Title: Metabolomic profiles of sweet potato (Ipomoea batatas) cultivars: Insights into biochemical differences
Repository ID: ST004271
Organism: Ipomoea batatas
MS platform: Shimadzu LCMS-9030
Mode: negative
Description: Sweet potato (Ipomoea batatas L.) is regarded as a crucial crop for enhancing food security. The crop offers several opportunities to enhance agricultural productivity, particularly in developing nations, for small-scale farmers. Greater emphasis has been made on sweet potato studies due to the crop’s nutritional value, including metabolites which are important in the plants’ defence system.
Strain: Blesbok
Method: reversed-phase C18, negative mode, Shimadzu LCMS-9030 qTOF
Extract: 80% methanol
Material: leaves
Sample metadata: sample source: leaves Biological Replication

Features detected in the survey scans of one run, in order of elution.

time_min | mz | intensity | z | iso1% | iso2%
3.09 | 707.8236 | 1.6e3 | - | - | -
3.09 | 707.4328 | 1.1e3 | - | - | -
3.09 | 708.5112 | 1.7e3 | - | - | -
3.10 | 709.0249 | 2.4e3 | - | - | -
3.10 | 746.1424 | 1.4e3 | - | - | -
3.10 | 354.5137 | 1.3e3 | - | - | -
3.10 | 708.4058 | 3.3e3 | - | - | -
3.10 | 708.9351 | 2.1e3 | - | - | -
3.10 | 353.8338 | 1.7e3 | - | - | -
3.11 | 708.0096 | 2.1e3 | - | - | -
3.11 | 707.4143 | 1.4e3 | - | - | -
3.11 | 353.8551 | 1.1e3 | - | - | -
3.11 | 379.5439 | 1.0e3 | - | - | -
3.11 | 707.0939 | 1.1e3 | - | - | -
3.11 | 723.1764 | 9.4e2 | - | - | -
3.12 | 353.6960 | 1.4e3 | - | - | -
3.12 | 191.1491 | 1.2e3 | - | - | -
3.12 | 353.2888 | 1.1e3 | - | - | -
3.12 | 354.5408 | 1.0e3 | - | - | -
3.12 | 354.3446 | 1.9e3 | - | - | -
3.12 | 325.0931 | 1.3e3 | - | - | -
3.12 | 353.6635 | 8.9e2 | - | - | -
3.13 | 710.1177 | 1.9e3 | - | - | -
3.13 | 354.0318 | 1.5e3 | - | - | -
3.13 | 730.3184 | 1.0e3 | - | - | -
3.13 | 191.1494 | 1.0e3 | - | - | -
3.13 | 708.1362 | 2.3e3 | - | - | -
3.13 | 354.3661 | 1.8e3 | - | - | -
3.14 | 707.6105 | 2.0e3 | - | - | -
3.14 | 354.1861 | 1.4e3 | - | - | -
3.14 | 353.4431 | 1.4e3 | - | - | -
3.14 | 353.8978 | 1.2e3 | - | - | -
3.14 | 708.9584 | 3.0e3 | 1 | 40 | -
3.14 | 385.0782 | 1.0e3 | - | - | -
3.14 | 356.0981 | 2.9e3 | - | - | -
3.14 | 353.4584 | 1.9e3 | - | - | -
3.14 | 354.3257 | 1.8e3 | - | - | -
3.14 | 709.6248 | 1.3e3 | 3 | 93 | -
3.15 | 707.9866 | 2.5e3 | 2 | 83 | -
3.15 | 353.7880 | 2.5e3 | - | - | -
3.15 | 708.5842 | 2.2e3 | - | - | -
3.15 | 353.7461 | 1.2e3 | - | - | -
3.15 | 353.5096 | 2.3e3 | - | - | -
3.15 | 354.2319 | 1.9e3 | - | - | -
3.15 | 353.9887 | 1.5e3 | - | - | -
3.15 | 708.7365 | 1.1e3 | - | - | -
3.16 | 353.9455 | 1.7e3 | - | - | -
3.16 | 744.6312 | 1.2e3 | - | - | -
3.16 | 708.9019 | 2.5e3 | - | - | -
3.16 | 708.5204 | 1.8e3 | - | - | -
3.16 | 708.4298 | 1.4e3 | 3 | 154 | -
3.16 | 709.5591 | 1.3e3 | 2 | 96 | -
3.16 | 452.0631 | 2.7e3 | - | - | -
3.16 | 709.7728 | 1.7e3 | 1 | 45 | -
3.16 | 354.0111 | 1.4e3 | - | - | -
3.16 | 354.0542 | 1.3e3 | - | - | -
3.16 | 354.7202 | 1.0e3 | - | - | -
3.17 | 708.6163 | 2.1e3 | - | - | -
3.17 | 353.8336 | 2.0e3 | - | - | -
3.17 | 709.4509 | 1.6e3 | - | - | -
3.17 | 352.0778 | 1.2e3 | - | - | -
3.17 | 453.0600 | 1.1e3 | - | - | -
3.17 | 722.1675 | 9.1e2 | - | - | -
3.17 | 707.9383 | 2.2e3 | - | - | -
3.17 | 353.3650 | 2.0e3 | - | - | -
3.17 | 707.7096 | 1.5e3 | 1 | 61 | 46
3.17 | 709.4920 | 1.3e3 | - | - | -
3.17 | 193.0607 | 1.1e3 | - | - | -
3.17 | 707.8449 | 2.5e3 | - | - | -
3.17 | 353.6571 | 2.1e3 | - | - | -
3.17 | 708.4630 | 2.1e3 | 3 | 83 | -
3.17 | 354.2772 | 1.8e3 | - | - | -
3.17 | 709.5312 | 1.7e3 | - | - | -
3.17 | 709.6617 | 9.4e2 | - | - | -
3.18 | 707.8784 | 1.5e3 | - | - | -
3.18 | 353.5263 | 1.4e3 | - | - | -
3.18 | 707.5818 | 1.3e3 | - | - | -
3.18 | 708.8351 | 2.2e3 | - | - | -
3.18 | 708.9352 | 2.0e3 | - | - | -
3.18 | 721.1636 | 1.7e3 | - | - | -
3.18 | 353.5787 | 1.5e3 | - | - | -
3.18 | 354.4837 | 1.5e3 | - | - | -
3.18 | 709.4074 | 1.4e3 | - | - | -
3.18 | 352.0757 | 1.4e3 | - | - | -
3.19 | 706.1732 | 2.3e3 | - | - | -
3.19 | 707.7791 | 2.2e3 | - | - | -
3.19 | 710.0879 | 1.6e3 | - | - | -
3.19 | 707.4916 | 1.5e3 | - | - | -
3.19 | 353.8141 | 1.1e3 | - | - | -
3.19 | 353.5547 | 2.6e3 | 2 | 59 | -
3.19 | 353.5979 | 2.4e3 | - | - | -
3.19 | 709.0539 | 2.1e3 | - | - | -
3.19 | 353.3303 | 2.0e3 | - | - | -
3.19 | 708.0563 | 1.9e3 | - | - | -
3.19 | 353.3048 | 1.7e3 | - | - | -
3.19 | 354.3022 | 1.7e3 | 3 | 50 | -
3.19 | 354.6599 | 1.1e3 | - | - | -
3.19 | 178.9940 | 1.0e3 | - | - | -
3.19 | 353.6987 | 2.2e3 | - | - | -
3.19 | 707.9024 | 2.2e3 | - | - | -
3.19 | 707.7455 | 2.2e3 | - | - | -
3.19 | 353.5097 | 2.0e3 | - | - | -
3.19 | 922.1827 | 1.0e3 | - | - | -
3.20 | 354.2552 | 1.6e3 | - | - | -
3.20 | 354.4107 | 1.5e3 | 3 | 78 | -
3.20 | 707.6689 | 1.5e3 | 3 | 67 | -
3.20 | 354.4577 | 1.3e3 | - | - | -
3.20 | 710.1220 | 1.2e3 | - | - | -
3.20 | 660.1605 | 9.2e2 | - | - | -
3.20 | 353.4853 | 2.3e3 | - | - | -
3.20 | 711.1948 | 2.3e3 | - | - | -
3.20 | 353.4296 | 1.5e3 | - | - | -
3.20 | 354.3895 | 1.4e3 | - | - | -
3.20 | 709.9108 | 9.6e2 | - | - | -
3.21 | 353.3892 | 2.2e3 | - | - | -
3.21 | 367.0675 | 2.1e3 | 1 | 37 | -
3.21 | 353.6220 | 1.4e3 | - | - | -
3.21 | 353.9672 | 1.3e3 | - | - | -
3.21 | 353.7241 | 2.9e3 | - | - | -
3.21 | 709.1200 | 2.8e3 | - | - | -
3.21 | 354.4334 | 1.5e3 | - | - | -
3.21 | 750.1599 | 1.3e3 | - | - | -
3.21 | 354.8129 | 1.0e3 | - | - | -
3.21 | 354.8668 | 9.8e2 | - | - | -
3.21 | 708.6438 | 2.8e3 | - | - | -
3.21 | 708.8662 | 2.4e3 | - | - | -
3.21 | 353.9225 | 1.6e3 | - | - | -
3.21 | 707.6857 | 1.2e3 | - | - | -
3.22 | 354.2084 | 2.4e3 | - | - | -
3.22 | 353.6789 | 1.8e3 | - | - | -
3.22 | 729.3253 | 2.5e3 | - | - | -
3.22 | 353.7606 | 1.3e3 | - | - | -
3.23 | 707.7803 | 1.2e3 | 3 | 184 | -
3.23 | 191.1383 | 2.4e3 | - | - | -
3.23 | 351.0725 | 3.1e3 | - | - | -
3.23 | 707.8806 | 1.3e3 | - | - | -
3.24 | 708.9925 | 3.1e3 | - | - | -
3.24 | 708.0424 | 2.2e3 | 2 | 96 | -
3.24 | 709.0792 | 1.9e3 | - | - | -
3.24 | 732.1731 | 1.7e3 | - | - | -
3.24 | 729.3052 | 1.2e3 | - | - | -
3.24 | 680.1392 | 1.2e3 | - | - | -
3.24 | 749.1559 | 3.1e3 | - | - | -
3.24 | 659.1612 | 2.2e3 | - | - | -
3.24 | 417.1029 | 9.2e2 | - | - | -
3.24 | 709.9129 | 9.2e2 | - | - | -
3.25 | 708.4496 | 1.6e3 | - | - | -
3.25 | 708.3114 | 1.8e3 | - | - | -
3.25 | 672.1696 | 1.7e3 | - | - | -
3.25 | 729.3421 | 1.4e3 | - | - | -
3.25 | 707.7113 | 1.2e3 | - | - | -
3.25 | 353.2774 | 9.1e2 | - | - | -
3.25 | 708.5079 | 1.6e3 | - | - | -
3.25 | 707.5169 | 1.4e3 | - | - | -
3.25 | 355.2301 | 9.9e2 | 1 | 31 | -
3.25 | 707.7641 | 9.2e2 | - | - | -
3.26 | 707.9581 | 2.9e3 | - | - | -
3.26 | 709.0889 | 1.4e3 | - | - | -
3.26 | 354.7886 | 1.2e3 | - | - | -
3.27 | 707.8247 | 2.3e3 | - | - | -
3.27 | 751.1507 | 1.5e3 | - | - | -
3.27 | 708.4747 | 1.5e3 | - | - | -
3.27 | 707.7529 | 1.9e3 | - | - | -
3.27 | 708.0128 | 1.9e3 | - | - | -
3.28 | 708.0989 | 1.7e3 | - | - | -
3.28 | 673.1710 | 9.4e2 | - | - | -
3.28 | 354.6899 | 1.2e3 | - | - | -
3.28 | 707.5055 | 1.1e3 | - | - | -
3.29 | 353.2221 | 2.2e3 | - | - | -
3.29 | 707.4440 | 1.2e3 | - | - | -
3.29 | 391.0455 | 1.1e3 | - | - | -
3.30 | 353.3687 | 1.4e3 | - | - | -
3.30 | 453.0124 | 1.3e3 | - | - | -
3.30 | 729.3266 | 1.3e3 | - | - | -
3.30 | 707.6533 | 1.1e3 | - | - | -
3.31 | 707.4806 | 1.2e3 | - | - | -
3.31 | 437.0438 | 1.3e3 | - | - | -
3.32 | 353.5806 | 1.3e3 | - | - | -
3.32 | 707.9309 | 9.6e2 | - | - | -
3.33 | 353.2200 | 3.6e3 | - | - | -
3.33 | 422.0792 | 3.1e3 | 1 | 30 | -
3.33 | 353.5924 | 8.9e2 | - | - | -
3.33 | 411.0471 | 3.0e3 | - | - | -
3.33 | 728.1564 | 3.2e3 | - | - | -
3.33 | 353.5158 | 1.2e3 | - | - | -
3.34 | 353.3051 | 1.5e3 | - | - | -
3.34 | 367.1041 | 1.6e3 | - | - | -
3.34 | 413.0444 | 1.1e3 | - | - | -
3.35 | 443.0581 | 2.4e3 | - | - | -
3.36 | 449.0845 | 9.4e2 | - | - | -
3.36 | 613.1692 | 9.4e2 | - | - | -
3.36 | 416.0841 | 1.2e3 | - | - | -
3.36 | 665.1750 | 1.1e3 | - | - | -
3.37 | 636.1405 | 1.0e3 | - | - | -
3.37 | 492.1520 | 2.9e3 | 1 | 32 | -
3.38 | 511.1466 | 2.0e3 | - | - | -
3.38 | 587.1448 | 1.0e3 | - | - | -
3.38 | 411.1276 | 1.8e3 | - | - | -
3.39 | 707.3440 | 1.4e3 | - | - | -
3.39 | 329.0909 | 1.1e3 | - | - | -
3.39 | 509.1310 | 1.8e3 | - | - | -
3.40 | 499.1098 | 1.1e3 | - | - | -
3.40 | 303.0547 | 1.0e3 | - | - | -
3.40 | 797.2898 | 1.4e3 | 1 | 41 | -
3.40 | 398.1099 | 1.3e3 | - | - | -
3.40 | 813.2487 | 1.1e3 | - | - | -
3.40 | 604.1683 | 3.4e3 | - | - | -
3.40 | 819.2714 | 1.9e3 | 1 | 47 | -
3.40 | 428.0922 | 1.4e3 | - | - | -
3.41 | 695.1840 | 3.5e3 | - | - | -
3.41 | 511.1814 | 2.8e3 | 1 | 25 | -
3.41 | 353.2008 | 2.6e3 | - | - | -
3.41 | 431.2159 | 1.3e3 | - | - | -
3.41 | 343.0892 | 9.7e2 | - | - | -
3.42 | 206.0822 | 3.1e3 | 1 | 17 | -
3.42 | 478.1575 | 2.2e3 | - | - | -
3.42 | 346.1146 | 1.3e3 | - | - | -
3.42 | 605.1725 | 1.3e3 | - | - | -
3.42 | 717.1662 | 1.3e3 | 1 | 40 | -
3.42 | 545.1510 | 1.2e3 | - | - | -
3.42 | 356.1010 | 9.6e2 | - | - | -
3.42 | 300.1091 | 1.1e3 | - | - | -
3.43 | 357.1195 | 2.0e3 | - | - | -
3.43 | 409.0767 | 2.0e3 | - | - | -
3.43 | 696.1877 | 1.7e3 | - | - | -
3.43 | 383.0993 | 1.7e3 | - | - | -
3.43 | 515.1404 | 1.4e3 | - | - | -
3.43 | 385.1143 | 2.2e3 | 1 | 28 | -
3.44 | 409.1724 | 1.0e3 | - | - | -
3.44 | 337.0932 | 1.0e3 | - | - | -
3.44 | 433.0448 | 9.4e2 | - | - | -
3.45 | 737.1949 | 1.8e3 | - | - | -
3.45 | 473.1310 | 1.3e3 | - | - | -
3.45 | 711.1590 | 1.6e3 | 1 | 46 | -
3.45 | 439.0886 | 1.2e3 | - | - | -
3.45 | 413.1671 | 1.2e3 | - | - | -
3.45 | 274.0725 | 1.1e3 | - | - | -
3.45 | 399.0386 | 1.4e3 | - | - | -
3.46 | 423.0928 | 1.1e3 | - | - | -
3.46 | 289.0718 | 9.7e2 | - | - | -
3.46 | 467.0172 | 9.8e2 | - | - | -
3.46 | 391.0640 | 9.7e2 | - | - | -
3.46 | 611.0320 | 9.4e2 | - | - | -
3.47 | 370.0865 | 2.1e3 | - | - | -
3.47 | 467.1246 | 1.6e3 | - | - | -
3.47 | 353.2104 | 1.4e3 | - | - | -
3.47 | 305.1753 | 1.3e3 | - | - | -
3.47 | 447.1880 | 9.8e2 | - | - | -
3.47 | 515.1211 | 2.0e3 | - | - | -
3.47 | 371.0963 | 1.7e3 | - | - | -
3.47 | 555.1127 | 1.6e3 | - | - | -
3.48 | 549.1257 | 1.3e3 | - | - | -
3.48 | 395.0403 | 1.1e3 | - | - | -
3.49 | 662.1314 | 1.6e3 | - | - | -
3.50 | 363.0757 | 2.7e3 | 1 | 21 | -
3.50 | 636.1366 | 1.5e3 | - | - | -
3.50 | 909.2191 | 1.1e3 | - | - | -
3.50 | 861.1916 | 1.6e3 | - | - | -
3.50 | 306.2582 | 1.2e3 | - | - | -
3.51 | 625.1427 | 2.6e3 | - | - | -
3.51 | 305.6396 | 1.9e3 | - | - | -
3.51 | 305.7204 | 1.2e3 | - | - | -
3.51 | 225.0610 | 1.2e3 | - | - | -
3.51 | 305.3290 | 1.7e3 | - | - | -
3.51 | 305.5254 | 1.3e3 | - | - | -
3.51 | 477.9541 | 1.2e3 | - | - | -
3.51 | 305.8696 | 1.1e3 | - | - | -
3.51 | 596.3223 | 9.0e2 | - | - | -
3.51 | 441.1619 | 2.1e3 | - | - | -
3.51 | 305.4391 | 2.0e3 | 1 | 31 | -
3.51 | 306.1984 | 1.8e3 | 2 | 30 | -
3.51 | 305.3510 | 1.6e3 | - | - | -
3.51 | 649.0998 | 1.2e3 | - | - | -
3.51 | 306.2386 | 1.2e3 | - | - | -
3.51 | 712.0785 | 1.1e3 | - | - | -
3.51 | 305.8469 | 1.0e3 | - | - | -
3.52 | 923.2288 | 2.9e3 | 1 | 56 | -
3.52 | 305.2953 | 2.0e3 | - | - | -
3.52 | 305.6193 | 1.7e3 | - | - | -
3.52 | 305.4144 | 1.6e3 | - | - | -
3.52 | 655.1122 | 1.4e3 | - | - | -
3.52 | 306.3674 | 1.2e3 | 3 | 44 | -
3.52 | 306.2992 | 1.2e3 | 3 | 45 | -
3.52 | 306.3436 | 1.1e3 | - | - | -
3.52 | 979.2374 | 1.1e3 | - | - | -
3.52 | 821.1992 | 1.0e3 | - | - | -
3.52 | 305.3875 | 1.0e3 | - | - | -
3.52 | 306.6126 | 9.9e2 | - | - | -
3.52 | 353.6733 | 9.1e2 | - | - | -
3.52 | 626.1456 | 9.0e2 | - | - | -
3.52 | 902.2499 | 2.9e3 | 1 | 46 | -
3.52 | 931.2215 | 2.2e3 | 1 | 46 | 34
3.52 | 658.1572 | 2.0e3 | - | - | -
3.52 | 306.1758 | 1.8e3 | - | - | -
3.52 | 971.2463 | 1.6e3 | 1 | 53 | -
3.52 | 305.6998 | 1.6e3 | - | - | -
3.52 | 305.9677 | 1.1e3 | - | - | -
3.52 | 306.6514 | 9.4e2 | - | - | -
3.52 | 305.2726 | 2.1e3 | 3 | 65 | -
3.52 | 305.6817 | 1.2e3 | - | - | -
3.52 | 305.3220 | 1.0e3 | - | - | -
3.52 | 897.1428 | 1.0e3 | - | - | -
3.52 | 675.0896 | 1.0e3 | - | - | -
3.53 | 451.0612 | 2.1e3 | - | - | -
3.53 | 306.2198 | 1.2e3 | - | - | -
3.53 | 192.0596 | 1.1e3 | - | - | -
3.53 | 697.1218 | 1.3e3 | - | - | -
3.53 | 306.1551 | 1.2e3 | - | - | -
3.53 | 306.2802 | 9.8e2 | 2 | 36 | -
3.53 | 595.2935 | 1.8e3 | - | - | -
3.53 | 306.3203 | 9.6e2 | - | - | -
3.54 | 703.1317 | 1.4e3 | - | - | -
3.54 | 305.7451 | 9.1e2 | - | - | -
3.54 | 191.0143 | 3.2e3 | - | - | -
3.55 | 305.5934 | 1.1e3 | - | - | -
3.55 | 354.2085 | 1.3e3 | - | - | -
3.55 | 354.2316 | 8.9e2 | - | - | -
3.56 | 304.9957 | 1.1e3 | 3 | 84 | -
3.56 | 353.5385 | 9.7e2 | - | - | -
3.56 | 403.0672 | 9.2e2 | - | - | -
3.56 | 515.1314 | 2.5e3 | - | - | -
3.56 | 733.1411 | 1.8e3 | - | - | -
3.56 | 505.1570 | 1.5e3 | - | - | -
3.56 | 356.0992 | 1.2e3 | - | - | -
3.56 | 353.3003 | 1.2e3 | - | - | -
3.56 | 335.0779 | 1.8e3 | - | - | -
3.56 | 685.1220 | 1.2e3 | - | - | -
3.57 | 647.1812 | 1.6e3 | - | - | -
3.57 | 357.0612 | 1.4e3 | - | - | -
3.57 | 353.9536 | 9.8e2 | - | - | -
3.57 | 269.0817 | 2.3e3 | - | - | -
3.57 | 666.1536 | 1.6e3 | - | - | -
3.57 | 885.2120 | 3.3e3 | 1 | 49 | -
3.57 | 382.1149 | 3.3e3 | 1 | 23 | -
3.57 | 673.1822 | 2.7e3 | 1 | 41 | -
3.57 | 395.0387 | 1.1e3 | - | - | -
3.58 | 738.1669 | 1.4e3 | 1 | 66 | -
3.58 | 353.2910 | 1.2e3 | - | - | -
3.58 | 763.2448 | 1.1e3 | - | - | -
3.58 | 637.1991 | 9.4e2 | - | - | -
3.58 | 404.1503 | 3.4e3 | 1 | 26 | -
3.58 | 715.1328 | 1.9e3 | - | - | -
3.58 | 407.1689 | 1.6e3 | - | - | -
3.58 | 533.2283 | 1.6e3 | - | - | -
3.58 | 737.1414 | 1.4e3 | - | - | -
3.58 | 613.1375 | 9.8e2 | - | - | -
3.59 | 336.1092 | 1.9e3 | - | - | -
3.59 | 449.2041 | 1.6e3 | - | - | -
3.59 | 359.0774 | 1.8e3 | - | - | -
3.59 | 509.1308 | 1.4e3 | - | - | -
3.59 | 659.2043 | 1.4e3 | - | - | -
3.59 | 246.0773 | 1.3e3 | - | - | -
3.59 | 857.2181 | 1.0e3 | - | - | -
3.59 | 841.2192 | 1.0e3 | - | - | -
3.59 | 353.1757 | 1.0e3 | - | - | -
3.59 | 373.0937 | 2.2e3 | - | - | -
3.59 | 267.0664 | 1.6e3 | - | - | -
3.59 | 448.1555 | 1.4e3 | - | - | -
3.59 | 836.3717 | 1.1e3 | - | - | -
3.59 | 435.0710 | 9.8e2 | - | - | -
3.60 | 824.2062 | 2.1e3 | 1 | 65 | -
3.60 | 836.1850 | 1.2e3 | - | - | -
3.60 | 393.0392 | 2.3e3 | - | - | -
3.60 | 745.2361 | 2.1e3 | - | - | -
3.60 | 527.0506 | 2.1e3 | - | - | -
3.60 | 425.1671 | 1.7e3 | - | - | -
3.60 | 679.1687 | 1.3e3 | - | - | -
3.60 | 853.2205 | 1.2e3 | - | - | -
3.60 | 852.2119 | 1.0e3 | - | - | -
3.60 | 442.1013 | 9.7e2 | - | - | -
3.60 | 391.1399 | 9.6e2 | - | - | -
3.60 | 887.2260 | 2.8e3 | 1 | 43 | -
3.60 | 875.2095 | 1.4e3 | - | - | -
3.60 | 565.1564 | 1.2e3 | - | - | -
3.60 | 703.1542 | 1.2e3 | - | - | -
3.60 | 275.0747 | 9.8e2 | - | - | -
3.61 | 471.1167 | 1.0e3 | - | - | -
3.61 | 891.1989 | 3.4e3 | 1 | 53 | -
3.61 | 353.2019 | 3.2e3 | - | - | -
3.61 | 423.1337 | 1.9e3 | - | - | -
3.61 | 652.1663 | 1.3e3 | - | - | -
3.61 | 295.0833 | 1.1e3 | - | - | -
3.61 | 890.1890 | 9.1e2 | - | - | -
3.61 | 393.1773 | 1.1e3 | - | - | -
3.61 | 345.0992 | 1.0e3 | - | - | -
3.62 | 826.2210 | 2.4e3 | 1 | 69 | -
3.62 | 815.1703 | 1.2e3 | - | - | -
3.62 | 629.0700 | 1.1e3 | - | - | -
3.62 | 437.1457 | 1.0e3 | - | - | -
3.62 | 389.0882 | 2.2e3 | - | - | -
3.62 | 555.1118 | 2.1e3 | - | - | -
3.62 | 851.2097 | 2.1e3 | - | - | -
3.62 | 475.1451 | 1.2e3 | - | - | -
3.62 | 435.1004 | 2.7e3 | - | - | -
3.62 | 137.0240 | 1.2e3 | - | - | -
3.63 | 433.2087 | 2.3e3 | 1 | 38 | -
3.63 | 427.1248 | 1.8e3 | - | - | -
3.63 | 609.1463 | 1.7e3 | 1 | 53 | -
3.63 | 746.2381 | 9.9e2 | - | - | -
3.63 | 255.1240 | 9.2e2 | - | - | -
